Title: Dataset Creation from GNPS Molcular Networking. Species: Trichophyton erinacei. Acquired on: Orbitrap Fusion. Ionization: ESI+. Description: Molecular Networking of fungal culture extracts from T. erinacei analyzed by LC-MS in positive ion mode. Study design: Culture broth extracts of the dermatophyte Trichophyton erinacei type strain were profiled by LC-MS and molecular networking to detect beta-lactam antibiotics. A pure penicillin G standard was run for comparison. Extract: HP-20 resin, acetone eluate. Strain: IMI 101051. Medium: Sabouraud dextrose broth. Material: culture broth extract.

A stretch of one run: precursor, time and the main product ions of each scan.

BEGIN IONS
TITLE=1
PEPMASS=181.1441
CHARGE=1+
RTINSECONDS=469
67.973 6
69.970 12
113.088 7
124.060 2
136.109 11
153.116 100
154.158 6
END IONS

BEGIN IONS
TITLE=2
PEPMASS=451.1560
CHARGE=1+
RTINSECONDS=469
205.071 5
247.073 6
286.239 6
304.175 26
305.096 3
324.124 15
332.073 21
333.015 4
352.120 43
353.126 4
359.154 4
380.078 5
387.165 10
422.390 6
423.223 100
424.146 18
433.141 4
434.144 7
END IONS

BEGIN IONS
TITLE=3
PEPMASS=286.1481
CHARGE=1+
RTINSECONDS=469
86.013 4
116.072 66
143.131 18
171.045 100
172.001 5
173.084 26
174.170 3
238.059 3
268.098 3
END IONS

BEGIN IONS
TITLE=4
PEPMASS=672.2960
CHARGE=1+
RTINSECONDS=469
286.108 100
287.128 16
354.161 2
359.318 2
387.111 12
459.400 2
469.133 2
472.413 2
490.223 5
493.259 2
500.126 3
501.117 2
513.789 2
530.513 2
557.170 22
558.079 9
570.907 2
653.308 2
654.293 10
655.174 8
656.158 3
END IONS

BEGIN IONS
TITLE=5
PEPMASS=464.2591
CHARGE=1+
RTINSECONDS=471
155.093 2
183.187 6
211.177 5
226.222 6
254.154 8
268.119 11
292.239 4
322.196 8
323.293 3
351.266 4
367.250 4
377.189 9
378.098 2
420.280 2
436.285 100
437.267 26
446.229 14
447.274 3
END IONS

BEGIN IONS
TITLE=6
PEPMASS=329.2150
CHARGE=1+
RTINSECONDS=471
127.060 5
155.086 22
175.140 4
226.154 22
227.015 5
254.110 100
255.051 12
272.162 2
311.204 6
312.097 3
END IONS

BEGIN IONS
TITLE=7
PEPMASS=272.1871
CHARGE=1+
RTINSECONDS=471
169.073 29
170.138 3
175.179 3
197.168 100
198.150 13
END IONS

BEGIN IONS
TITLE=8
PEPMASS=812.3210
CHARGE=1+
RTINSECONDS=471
387.387 8
415.290 12
444.296 8
472.180 16
473.154 5
559.223 5
569.209 4
571.247 18
642.175 4
656.236 4
665.284 8
695.160 5
697.257 5
699.263 7
713.230 30
714.240 10
715.268 8
741.299 7
784.314 69
785.354 32
794.329 100
795.275 57
END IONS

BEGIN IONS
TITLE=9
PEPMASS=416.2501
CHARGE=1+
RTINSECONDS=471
171.096 6
242.061 18
243.001 4
246.205 3
313.210 40
314.134 5
341.195 100
342.199 20
387.178 2
398.248 2
END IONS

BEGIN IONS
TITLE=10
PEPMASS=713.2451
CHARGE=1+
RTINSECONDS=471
415.211 2
472.177 5
498.388 3
503.136 4
543.212 2
582.262 2
642.253 18
643.193 5
668.201 2
685.281 28
686.262 13
687.032 2
695.245 100
696.302 28
697.325 3
END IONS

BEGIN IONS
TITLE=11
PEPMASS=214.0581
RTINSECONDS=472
149.123 2
154.082 23
168.110 100
169.085 3
170.146 9
172.020 4
185.102 2
186.022 4
196.096 15
END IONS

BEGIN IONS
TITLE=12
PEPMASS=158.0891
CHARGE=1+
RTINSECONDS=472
117.070 21
118.035 3
130.042 38
131.172 14
140.986 11
143.098 100
144.079 18
END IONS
